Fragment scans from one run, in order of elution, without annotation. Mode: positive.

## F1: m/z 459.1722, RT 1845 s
strong (>30%): 383.4131 300.0840 240.1270 239.0391 226.0851 224.9420 222.0760 221.0650 166.8850 159.0311 148.9990
medium (5-30%): 369.9481 299.1330 281.9290 167.9331 149.9761 90.9631 73.0330

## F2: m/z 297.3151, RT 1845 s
strong (>30%): 227.0730 225.0190 91.0430 56.9470 54.9520
medium (5-30%): 282.9800 281.0370 229.1121 226.0580 111.0930 97.0670 95.0810 93.0541 85.0821 83.0531 72.9990 71.0230 68.9901

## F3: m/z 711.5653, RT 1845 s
strong (>30%): 571.5320 565.5491 439.4350 266.3051 265.1911 264.1950
medium (5-30%): 603.2700 602.8790 589.0040 588.6340 575.9660 507.9701 425.3481 425.0350 337.3040 135.1230 97.1220 94.9820

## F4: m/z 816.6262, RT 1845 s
strong (>30%): 184.1521
medium (5-30%): 186.0170 185.0180
weak (<5%): 125.0461

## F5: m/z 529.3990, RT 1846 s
strong (>30%): 184.1160 104.1100
medium (5-30%): 512.4290 369.3430 347.3351 185.0870 105.0730 103.0901 102.0560 86.0901
weak (<5%): 513.1480 495.3940 474.2961 313.2621 264.2631 258.1850 202.1481 60.0100

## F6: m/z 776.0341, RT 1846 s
strong (>30%): 315.3451 314.3391 184.0450
medium (5-30%): 715.0760 605.0160 577.9641 541.9170 509.9210 440.7510 425.9850 383.9120 185.0170 86.0741
weak (<5%): 552.0850 513.7640 482.7291 467.7230 314.9590

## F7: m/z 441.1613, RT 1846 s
strong (>30%): 99.0191
medium (5-30%): 385.1680 381.1200 356.8170 352.3310 351.9950 265.2190 181.0911 158.9480 152.9581 109.1180 71.0330 69.0561 56.9700
weak (<5%): 328.0640 247.1810 199.0911 97.1100

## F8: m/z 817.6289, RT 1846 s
strong (>30%): 184.0350
medium (5-30%): 185.9910 185.0000 86.0151
weak (<5%): 187.0220 125.0240

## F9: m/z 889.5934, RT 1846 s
strong (>30%): 184.0721
medium (5-30%): 608.3190 607.3990 86.0940
weak (<5%): 606.3790

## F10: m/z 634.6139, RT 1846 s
strong (>30%): 616.6210 552.9481 525.8721 510.9470 482.9220 468.8840 441.6851 426.8200 384.8020 337.1990 280.1931 266.2430 258.8361 184.1180
medium (5-30%): 575.3781 356.7510 335.1140 133.0200

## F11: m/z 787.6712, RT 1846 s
strong (>30%): 183.8020
medium (5-30%): 264.2600 182.9300
weak (<5%): 769.7350 586.6580 99.9880

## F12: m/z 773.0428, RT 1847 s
strong (>30%): 184.0480
medium (5-30%): 713.2030 588.9410 575.8110 511.8280 507.8470 465.9581 424.0020 369.0200 299.0360 240.1290 238.9801 226.1170 224.9981 221.0330 185.1050 149.0531 85.9530

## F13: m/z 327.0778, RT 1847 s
strong (>30%): 239.0630 225.0820 221.0900
medium (5-30%): 310.0170 252.0320 250.9921 232.9490 230.1001 152.9260 111.0710 98.9350 73.0540 57.0141
weak (<5%): 246.0911 228.8811 227.1650 90.9840 84.9921

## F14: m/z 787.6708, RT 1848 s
strong (>30%): 185.0160 184.2130
medium (5-30%): 185.9960
weak (<5%): 125.1650

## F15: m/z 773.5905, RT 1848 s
strong (>30%): 184.0361
medium (5-30%): 716.5891 592.5681 570.6331 315.3500 314.3710 185.0331 146.9570 86.0571
weak (<5%): 186.0431

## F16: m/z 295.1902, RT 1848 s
strong (>30%): 224.9760
medium (5-30%): 227.0120 91.0390 73.0051 57.0311
weak (<5%): 277.0880 249.1591 221.0750

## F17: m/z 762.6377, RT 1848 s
strong (>30%): 184.0970
medium (5-30%): 186.0901 185.0981
weak (<5%): 86.0871

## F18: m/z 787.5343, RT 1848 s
strong (>30%): 183.8750
medium (5-30%): 104.9660 88.0400
weak (<5%): 769.7161 586.6290 264.3021

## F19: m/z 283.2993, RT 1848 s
strong (>30%): 142.0500 88.0991
medium (5-30%): 54.9211
weak (<5%): 142.8120 97.0890 83.0950 71.0451 68.9871 57.0451

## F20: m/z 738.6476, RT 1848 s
strong (>30%): 185.0641 184.0200
medium (5-30%): 599.5891 313.2730 186.0360
weak (<5%): 681.7430 600.0811 495.5550 125.0511 86.0950

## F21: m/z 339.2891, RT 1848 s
strong (>30%): 210.0530 121.1390 97.0490 96.0760 95.0820 83.1160 81.0530 69.0481 56.9910
medium (5-30%): 283.2600 213.2260 182.1640 149.0050 110.1431 100.0600 84.1011 66.9950 54.9741

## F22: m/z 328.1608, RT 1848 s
strong (>30%): 239.0211 225.0960 221.0980
medium (5-30%): 234.0511 98.9690 85.0551 73.0251 70.8900 68.9661 56.9820
weak (<5%): 310.2220 233.0911 228.9501 227.1150 169.0800 123.0601 102.1080 90.0771

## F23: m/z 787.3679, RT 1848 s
strong (>30%): 183.9740

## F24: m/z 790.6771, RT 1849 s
strong (>30%): 185.0280 184.0410
medium (5-30%): 186.0871
weak (<5%): 187.0960

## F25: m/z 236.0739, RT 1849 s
strong (>30%): 218.9720 180.0970 140.9391 95.0220 56.9650
medium (5-30%): 179.0830 103.9950 102.1121 76.9641 58.9920 57.9180
weak (<5%): 218.1271 162.0450 135.0421 132.9840 104.9451 55.9510 44.9370

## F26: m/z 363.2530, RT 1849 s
strong (>30%): 149.0090 56.9610
medium (5-30%): 251.1881 250.8470
weak (<5%): 307.1180 179.1100 167.0901 153.0441 143.0810 133.0770 123.0090 95.1320

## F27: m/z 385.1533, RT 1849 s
strong (>30%): 301.0010 299.0160 241.0110 239.2590 227.0500 226.0781 225.0360 223.0180 149.0210 91.0590
medium (5-30%): 359.1831 358.7300 298.1930 297.1340 239.9731 229.0680 221.0101 166.9541

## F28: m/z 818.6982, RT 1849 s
strong (>30%): 184.0981
medium (5-30%): 186.9691 186.0220 185.0600
weak (<5%): 759.5610 635.6160 86.0441

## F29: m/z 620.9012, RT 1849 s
strong (>30%): 264.3271
medium (5-30%): 602.6530 584.6930 539.0010 511.7880 497.0750 496.6530 469.7390 454.7960 427.8450 412.7450 399.6570 384.6920 282.3550 254.2301 252.2390 235.9360 224.2170

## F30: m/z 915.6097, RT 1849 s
strong (>30%): 633.4330
medium (5-30%): 869.7070 686.5610 631.3781 450.2631 258.0361 184.0050 86.1000
weak (<5%): 810.7500 810.4250 632.0121 574.3190 448.4970 376.2961 283.9351 256.0320 186.0240 104.1411

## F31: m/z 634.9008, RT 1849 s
strong (>30%): 555.7550 526.1320 513.9250 486.7010 485.8180 471.8271 469.7590 443.9211 428.8481 428.1410 413.7601 402.0790 400.7110 387.4300 385.6810 357.8120 340.2520 337.2430

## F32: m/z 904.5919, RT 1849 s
strong (>30%): 184.0911
medium (5-30%): 836.6191 777.5851 653.6061 627.5930 186.0280 184.9810
weak (<5%): 837.2360 830.7521 777.9370 635.5120 551.1700 511.4840 334.2121 305.9700 274.0981 195.0800 125.0230

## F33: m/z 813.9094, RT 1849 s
strong (>30%): 795.7371 612.7200 262.2330 182.9720 126.0600 100.0320 87.0751
medium (5-30%): 736.6450 630.6350 264.2541 185.8450 97.0480
weak (<5%): 392.3510 142.9260 119.8880 118.9840 114.0980 91.0830

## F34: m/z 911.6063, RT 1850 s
strong (>30%): 283.9880 184.0601 104.1160
medium (5-30%): 894.2920 893.8030 893.4951 875.5300 816.3071 646.6810 569.2330 281.7101 280.0781 262.1450 86.1010
weak (<5%): 851.5070 816.7030 526.4980 254.9060

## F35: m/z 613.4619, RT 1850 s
strong (>30%): 578.5960 557.4400 501.3751 340.2940 314.2270 313.2390
medium (5-30%): 500.3570 445.2671 389.3160 368.4510 339.2640 265.2080 264.2110 263.3011 262.2220 95.0770 83.0500 81.0030

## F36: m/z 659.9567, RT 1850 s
strong (>30%): 617.8940 536.0450 509.0750 493.7550 452.0130 409.8190
medium (5-30%): 575.7950 512.1330 508.6520 495.8390 481.2030 480.7450 467.9640 467.0360 438.7760 425.0440 423.6831 397.6951

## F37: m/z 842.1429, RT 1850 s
strong (>30%): 184.0720
medium (5-30%): 528.3301 185.0300 104.0930 86.0540
weak (<5%): 795.4250 635.3721 634.4070 613.4761 576.2720 574.2420 519.3690 489.3490 295.3470 283.8060 263.9561 212.9731 125.0301

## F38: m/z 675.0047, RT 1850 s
strong (>30%): 614.8201 550.3360 549.8990 525.6080 522.9750 507.8940 488.4940 465.8690 424.0750 423.7540 353.7730
medium (5-30%): 615.1581 572.7800 571.1130 531.1171 436.7731 346.0991 85.0570

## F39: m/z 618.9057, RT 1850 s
strong (>30%): 554.9180 536.9150 527.8871 512.9420 509.9980 494.9980 485.8310 471.0230 467.9150 452.9000 425.7111 402.0990 387.0781 358.9460
medium (5-30%): 443.6950 425.0340 400.7590 385.9880

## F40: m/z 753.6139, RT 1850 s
strong (>30%): 184.1160
medium (5-30%): 570.5601 186.0760 185.0650
weak (<5%): 86.0701

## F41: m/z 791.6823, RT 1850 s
strong (>30%): 185.0110 184.0871
medium (5-30%): 314.3330 186.9880 186.0410 86.0591
weak (<5%): 732.5840

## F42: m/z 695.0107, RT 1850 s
strong (>30%): 553.1030 468.9000 426.9171
medium (5-30%): 639.5671 585.2510 584.8511 543.0010 525.9500 511.1241 510.7760 483.8560 400.8250 399.9831 398.8570 385.2361 384.9120 357.1170 356.6750

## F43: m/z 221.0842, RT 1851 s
strong (>30%): 148.9820
medium (5-30%): 176.9331 109.1280 95.0310 93.1021 91.0881 75.0070
weak (<5%): 163.0640 135.0400 123.0940 120.9900 107.1261 98.8901 92.0450 81.0920 69.0330 59.0290 57.0191

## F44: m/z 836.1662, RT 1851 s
strong (>30%): 777.6810 653.6810 184.0201
medium (5-30%): 776.6750 652.7430 146.8961 86.1001
weak (<5%): 777.2910

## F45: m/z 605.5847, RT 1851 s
strong (>30%): 570.5970 346.3120 299.3231
medium (5-30%): 587.6480 272.2080 265.2120 123.1510 111.1061 96.9821 85.1100 83.0480 81.0811 71.0400 69.0651 66.9550
weak (<5%): 225.2271 137.1440 121.0260

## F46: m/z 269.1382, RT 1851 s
strong (>30%): 100.0510 99.0881 56.9870 55.0361
medium (5-30%): 227.8850 217.2040 158.1440 140.1430 85.0610 71.0270 69.0470 56.0040
weak (<5%): 228.2110 210.0360 164.1660 109.1160 95.0081 88.0750

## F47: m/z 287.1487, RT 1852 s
strong (>30%): 98.9970
medium (5-30%): 269.1430 240.9400 229.1260 173.1421 171.1060 162.9870 160.9850 135.0270 125.0461 121.0670 111.0800 109.0200 80.9580 72.9321 69.0851 56.9510 54.9070

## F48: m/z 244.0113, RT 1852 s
strong (>30%): 83.0841 54.9301
medium (5-30%): 226.0801 159.8580 112.0601 72.9911
weak (<5%): 216.1941 215.8640 188.0540 169.8540 158.0030 129.9670 120.9661 114.0540 94.9791 84.8870 82.1140 56.9901

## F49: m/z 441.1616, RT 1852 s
strong (>30%): 382.3980 353.1241 99.9930 99.0520
medium (5-30%): 399.7450 389.2421 358.2530 277.2490 215.9720 159.0540 123.0890 117.0611 110.9011 102.1410 95.1010 88.1010 69.0850 59.0580

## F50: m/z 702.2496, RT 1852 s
strong (>30%): 184.0420
medium (5-30%): 373.1391 371.0461 339.1350 301.0650 299.0211 296.8960 295.0430 241.1060 239.9530 239.1100 227.0571 225.9920 224.9951 223.1320 222.1810 221.2290 185.0780

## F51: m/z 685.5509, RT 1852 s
strong (>30%): 570.5900
medium (5-30%): 430.0491 360.0910 358.8830 184.0481
weak (<5%): 667.6620 599.2480 381.2020 379.4581 356.2081 285.0510 202.2010 149.0031 136.0991 109.0900 94.9591 73.0161 70.9000

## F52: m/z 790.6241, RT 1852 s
strong (>30%): 184.1481
medium (5-30%): 186.0260 185.0851 86.0661
weak (<5%): 187.0070

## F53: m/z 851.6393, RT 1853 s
strong (>30%): 183.9610
medium (5-30%): 792.6381 668.6160 185.0090 162.8890 86.0881
weak (<5%): 124.9140

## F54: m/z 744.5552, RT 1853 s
strong (>30%): 184.0831
medium (5-30%): 604.5490 185.0341
weak (<5%): 621.4590

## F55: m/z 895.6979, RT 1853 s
strong (>30%): 184.1180
medium (5-30%): 877.6080 283.9440 185.0960 86.0950
weak (<5%): 818.5470 810.5850 800.5120 751.7980 627.4830 612.8620 104.1060

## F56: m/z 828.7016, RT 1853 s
strong (>30%): 184.0840
medium (5-30%): 769.6150 645.5050 186.0840 185.0441
weak (<5%): 623.5460 147.0690

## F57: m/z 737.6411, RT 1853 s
strong (>30%): 613.6200 262.2650 184.0450
medium (5-30%): 608.4980 551.4241 496.2381 265.3271 185.9320
weak (<5%): 684.5380 664.3320 552.4450 552.1190 359.2770 358.9660 262.8781 185.1901 81.9710

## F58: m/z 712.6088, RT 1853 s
strong (>30%): 571.6850 565.5190 439.2250 425.2291
medium (5-30%): 465.7640 453.5300 411.2710 123.1381 120.9101 113.0450 109.1501 97.1091 95.0400 85.0301 81.0420 66.9710
weak (<5%): 423.7780 146.9621

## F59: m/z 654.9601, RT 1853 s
strong (>30%): 555.0000 527.8010 512.8610 470.9501
medium (5-30%): 587.0440 552.8550 544.8260 528.3630 493.4671 485.8390 469.9221 443.7350 428.8980 428.5060 402.7980 386.8280 358.8130 127.1521

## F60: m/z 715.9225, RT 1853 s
strong (>30%): 512.8260 184.0860
medium (5-30%): 608.1030 580.9510 566.8860 565.7841 544.8290 537.9230 523.8301 516.9091 513.1760 495.9730 485.7870 484.8931 470.7770 428.8430 400.7240 386.7231

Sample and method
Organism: Homo sapiens
MS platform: Orbitrap Eclipse
Preparation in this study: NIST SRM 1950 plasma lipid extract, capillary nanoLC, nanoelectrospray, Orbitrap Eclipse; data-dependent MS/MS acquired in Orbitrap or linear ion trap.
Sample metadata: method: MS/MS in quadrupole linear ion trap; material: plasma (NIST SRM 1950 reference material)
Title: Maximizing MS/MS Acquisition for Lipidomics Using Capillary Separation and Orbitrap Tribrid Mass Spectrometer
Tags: lipidomics, nanoLC, tribrid instrument
Repository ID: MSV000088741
